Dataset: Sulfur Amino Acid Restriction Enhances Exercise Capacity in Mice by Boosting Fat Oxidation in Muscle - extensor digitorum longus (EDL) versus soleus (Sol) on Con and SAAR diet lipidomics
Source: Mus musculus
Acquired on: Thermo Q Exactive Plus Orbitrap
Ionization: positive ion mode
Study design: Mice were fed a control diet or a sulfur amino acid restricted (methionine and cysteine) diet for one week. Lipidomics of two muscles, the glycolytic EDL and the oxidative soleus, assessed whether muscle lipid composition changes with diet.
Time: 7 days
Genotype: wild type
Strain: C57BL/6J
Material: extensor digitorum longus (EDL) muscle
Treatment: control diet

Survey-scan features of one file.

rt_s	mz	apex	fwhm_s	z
1168	762.806	6.8e5	36	-
1168	760.720	5.1e5	219	-
1168	804.717	4.0e5	14	-
1168	948.823	3.7e5	14	1
1168	933.773	3.6e5	11	-
1169	862.786	1.2e6	11	1
1169	599.503	1.1e6	14	-
1169	965.836	8.2e5	22	-
1169	974.839	6.2e5	22	-
1169	819.995	5.7e5	11	1
1169	879.744	4.8e5	6	-
1169	961.795	4.5e5	10	1
1169	910.783	4.5e5	11	-
1169	803.713	4.5e5	6	-
1169	932.771	3.7e5	18	-
1170	825.693	1.4e6	8	1
1170	901.724	1.3e6	8	1
1170	892.797	9.8e5	11	1
1170	821.494	7.1e5	8	1
1170	507.550	6.1e5	31	-
1170	862.768	5.1e5	8	-
1170	524.576	4.6e5	28	-
1170	934.805	4.4e5	7	1
1170	597.487	4.1e5	8	-
1170	895.920	3.2e5	8	-
1170	739.749	2.6e5	106	-
1172	547.472	2.4e6	11	1
1172	776.823	7.4e5	32	1
1173	782.723	1.4e6	14	1
1173	994.786	9.0e5	13	1
1175	911.781	1.6e6	11	1
1175	918.812	1.3e6	11	1
1175	847.548	9.6e5	7	1
1175	888.783	5.6e5	8	-
1175	811.703	3.5e5	59	-
1175	925.726	3.1e5	10	1
1176	888.801	1.9e6	10	1
1176	851.708	1.8e6	10	1
1176	845.971	1.1e6	8	1
1176	829.729	8.4e5	11	1
1176	946.844	8.2e5	6	1
1176	538.592	7.6e5	10	1
1176	521.565	6.8e5	14	1
1176	990.847	6.7e5	11	1
1176	800.758	4.5e5	36	-
1177	893.583	9.2e5	11	1
1177	960.820	6.6e5	8	1
1177	847.532	6.2e5	6	-
1177	689.716	2.9e5	42	-
1179	573.487	2.3e6	13	1
1179	735.642	7.5e5	7	1
1180	944.827	1.5e6	11	1
1180	873.587	7.4e5	13	1
1180	982.843	2.7e5	6	-
1182	877.722	1.8e6	10	1
1182	937.796	1.6e6	10	1
1182	855.742	1.4e6	10	1
1182	908.771	1.2e6	18	1
1182	996.800	4.5e5	15	1
1183	672.592	8.5e5	10	1
1183	986.837	4.5e5	8	-
1184	915.819	1.3e6	10	-
1184	871.946	1.1e6	10	-
1184	934.786	7.0e5	20	-
1186	601.519	2.2e6	17	1
1186	599.503	1.6e6	13	1
1186	881.835	1.6e6	10	1
1186	881.758	9.6e5	11	1
1187	970.841	8.7e5	17	1
1187	897.921	6.9e5	7	-
1187	900.647	5.2e5	6	-
1189	903.740	1.4e6	11	1
1189	523.472	1.3e6	13	1
1189	894.813	1.1e6	10	1
1189	963.812	8.5e5	11	1
1189	864.783	4.9e5	6	-
1189	385.329	2.7e5	15	-
1190	864.802	1.7e6	8	1
1190	910.785	1.2e6	15	-
1190	827.709	7.5e5	8	1
1190	823.507	7.2e5	6	1
1190	805.728	5.1e5	8	-
1191	551.503	1.9e6	15	-
1191	972.801	1.7e6	15	1
1191	506.332	2.6e5	36	-
1193	821.996	4.8e5	10	1
1194	920.828	1.8e6	11	1
1194	847.981	1.2e6	10	1
1194	992.863	1.1e6	10	1
1194	962.837	7.2e5	10	1
1194	831.744	4.8e5	13	1
1194	788.753	4.6e5	38	-
1194	949.860	4.3e5	11	-
1194	776.858	3.7e5	17	-
1194	724.604	3.0e5	11	-
1194	721.762	2.7e5	22	-
1195	890.818	2.1e6	11	1
1195	849.556	1.2e6	10	1
1195	552.507	8.7e5	14	-
1195	890.798	6.9e5	8	-
